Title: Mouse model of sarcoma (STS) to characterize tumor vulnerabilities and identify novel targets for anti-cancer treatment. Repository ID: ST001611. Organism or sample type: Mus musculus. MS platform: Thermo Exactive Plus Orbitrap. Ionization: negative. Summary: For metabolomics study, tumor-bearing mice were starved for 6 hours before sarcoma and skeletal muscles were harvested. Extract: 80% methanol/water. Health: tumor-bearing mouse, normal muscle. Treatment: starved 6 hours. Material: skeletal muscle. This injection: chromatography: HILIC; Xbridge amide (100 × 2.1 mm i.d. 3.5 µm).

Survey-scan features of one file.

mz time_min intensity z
91.040 3.75 3.6e4 -
174.978 3.75 7.0e3 -
114.936 3.77 8.3e4 -
382.276 3.77 4.2e4 1
93.035 3.77 1.3e4 -
300.182 3.77 1.2e4 -
213.006 3.77 1.1e4 -
215.067 3.77 9.3e3 -
90.028 3.79 3.0e5 -
217.119 3.79 1.2e5 1
125.001 3.79 3.9e4 -
207.015 3.79 2.3e4 -
204.034 3.79 1.6e4 -
872.571 3.79 1.5e4 1
126.056 3.79 1.4e4 -
112.955 3.79 1.3e4 -
777.581 3.79 1.3e4 -
114.020 3.79 1.1e4 -
839.570 3.82 1.2e5 -
165.041 3.82 8.7e4 -
241.012 3.82 5.7e4 -
284.089 3.82 4.4e4 -
770.518 3.82 4.3e4 -
117.009 3.82 2.9e4 -
151.061 3.82 2.5e4 -
148.061 3.82 2.4e4 -
123.056 3.82 1.8e4 -
840.543 3.82 1.5e4 1
173.093 3.82 1.1e4 -
132.996 3.82 1.1e4 -
819.591 3.82 1.1e4 -
88.988 3.82 8.3e3 -
262.087 3.82 7.2e3 -
122.033 3.82 5.7e3 -
76.970 3.84 8.9e4 -
78.959 3.84 5.9e4 -
96.970 3.84 4.3e4 -
205.052 3.84 2.3e4 -
106.041 3.84 1.8e4 -
107.987 3.84 1.7e4 -
123.020 3.84 1.6e4 -
116.979 3.84 1.4e4 -
133.014 3.84 1.3e4 -
298.106 3.84 1.2e4 -
117.056 3.84 1.1e4 -
138.971 3.84 1.0e4 -
744.500 3.84 1.0e4 -
164.035 3.84 9.3e3 -
737.498 3.84 8.6e3 -
136.986 3.84 8.0e3 -
141.092 3.84 7.5e3 -
168.030 3.84 7.2e3 -
189.058 3.86 9.5e4 -
789.555 3.86 3.5e4 1
235.063 3.86 2.6e4 -
135.025 3.86 1.5e4 -
191.073 3.86 6.4e3 -
234.067 3.86 6.4e3 -
851.569 3.88 2.3e4 -
188.061 3.88 2.2e4 -
259.007 3.88 6.9e3 -
346.057 3.88 6.2e3 -
196.029 3.91 7.0e4 -
125.929 3.91 3.2e4 -
238.050 3.91 2.1e4 -
267.099 3.91 8.8e3 -
77.970 3.91 8.5e3 -
293.045 3.91 7.4e3 -
197.008 3.91 5.9e3 -
119.017 3.93 2.5e5 -
131.035 3.93 1.5e5 1
788.552 3.93 7.4e4 -
136.028 3.93 3.3e4 -
771.521 3.93 2.2e4 -
876.581 3.93 1.7e4 1
196.994 3.93 8.9e3 -
173.003 3.93 6.0e3 -
812.523 3.93 5.9e3 -
199.077 3.93 5.6e3 -
814.564 3.95 2.7e5 1
92.025 3.95 6.3e4 -
763.564 3.95 2.7e4 1
152.083 3.95 1.9e4 -
687.541 3.95 1.8e4 1
96.978 3.95 1.7e4 -
84.623 3.95 1.4e4 -
96.067 3.95 1.4e4 -
153.992 3.95 1.2e4 -
842.554 3.95 1.2e4 -
110.072 3.95 9.3e3 -
791.596 3.95 7.5e3 -
90.510 3.95 7.3e3 -
168.018 3.95 6.3e3 -
712.496 3.95 6.2e3 -
125.900 3.95 5.6e3 -
816.541 3.97 1.9e4 1
187.109 3.97 1.9e4 -
800.549 3.97 6.6e3 -
155.071 3.97 6.4e3 -
230.078 3.97 5.9e3 -
616.474 3.97 5.5e3 -
135.026 4.00 2.4e4 -
195.087 4.00 1.9e4 -
112.047 4.00 1.6e4 -
157.013 4.00 1.3e4 -
112.047 4.02 2.2e4 -
112.047 4.02 1.9e4 -
135.037 4.02 1.9e4 -
134.895 4.02 1.3e4 -
844.573 4.02 7.2e3 -
171.007 4.02 5.8e3 -
96.985 4.02 5.5e3 -
177.041 4.06 2.4e4 -
120.020 4.06 1.2e4 -
764.599 4.06 8.9e3 -
843.561 4.06 8.1e3 -
118.005 4.06 5.9e3 -
111.020 4.09 2.1e5 1
151.026 4.09 1.4e5 -
279.039 4.09 7.2e4 1
303.084 4.09 5.4e4 1
211.040 4.09 4.9e4 -
200.057 4.09 4.6e4 -
333.094 4.09 3.6e4 -
787.601 4.09 2.5e4 -
115.021 4.09 1.8e4 -
140.035 4.09 1.4e4 -
133.031 4.09 1.3e4 -
122.025 4.09 1.0e4 -
244.060 4.09 1.0e4 -
100.004 4.09 8.8e3 -
82.030 4.09 8.7e3 -
306.058 4.09 7.9e3 -
127.015 4.09 7.7e3 -
237.088 4.09 6.5e3 -
843.594 4.09 6.3e3 -
168.034 4.09 6.3e3 -
110.025 4.11 4.4e4 -
112.057 4.11 3.5e4 -
358.297 4.11 1.3e4 -
89.034 4.11 8.8e3 -
94.030 4.11 7.5e3 -
100.041 4.11 6.6e3 -
96.179 4.13 1.5e4 -
112.041 4.13 1.4e4 -
154.947 4.13 1.1e4 -
243.050 4.13 1.0e4 -
204.052 4.13 8.7e3 -
156.001 4.13 6.4e3 -
76.970 4.15 9.5e4 -
113.049 4.15 8.0e4 -
95.025 4.15 4.0e4 -
867.560 4.15 3.9e4 -
202.072 4.15 3.0e4 -
172.958 4.15 2.3e4 -
135.066 4.15 2.1e4 -
826.564 4.15 2.1e4 1
152.035 4.15 1.9e4 -
158.912 4.15 1.9e4 -
243.057 4.15 1.6e4 -
256.094 4.15 1.2e4 -
788.604 4.15 1.2e4 -
739.514 4.15 1.0e4 1
135.945 4.15 1.0e4 -
84.623 4.15 8.3e3 -
89.015 4.15 8.1e3 -
113.055 4.17 3.1e5 1
207.087 4.17 2.8e4 -
110.036 4.17 2.4e4 -
852.580 4.17 1.9e4 -
389.310 4.17 1.4e4 -
153.030 4.17 1.3e4 -
171.136 4.17 8.6e3 -
111.000 4.17 7.3e3 -
124.040 4.17 7.0e3 -
895.594 4.17 6.4e3 -
169.123 4.17 6.2e3 -
112.047 4.20 4.7e4 -
125.900 4.20 6.8e3 -
120.017 4.22 1.5e4 -
134.973 4.22 8.3e3 -
141.067 4.22 7.1e3 -
326.111 4.24 1.9e5 1
266.090 4.24 1.0e5 -
113.049 4.24 7.7e4 -
866.556 4.24 5.3e4 -
267.109 4.24 3.5e4 -
187.134 4.24 1.5e4 -
96.066 4.24 1.3e4 -
188.057 4.24 1.1e4 -
894.590 4.24 1.0e4 -
151.032 4.24 1.0e4 -
149.010 4.24 7.6e3 -
312.095 4.24 5.5e3 -
157.123 4.26 1.1e5 -
109.041 4.26 6.1e4 -
239.060 4.26 3.5e4 -
95.980 4.26 2.4e4 -
78.967 4.26 7.8e3 -
853.585 4.26 7.1e3 -
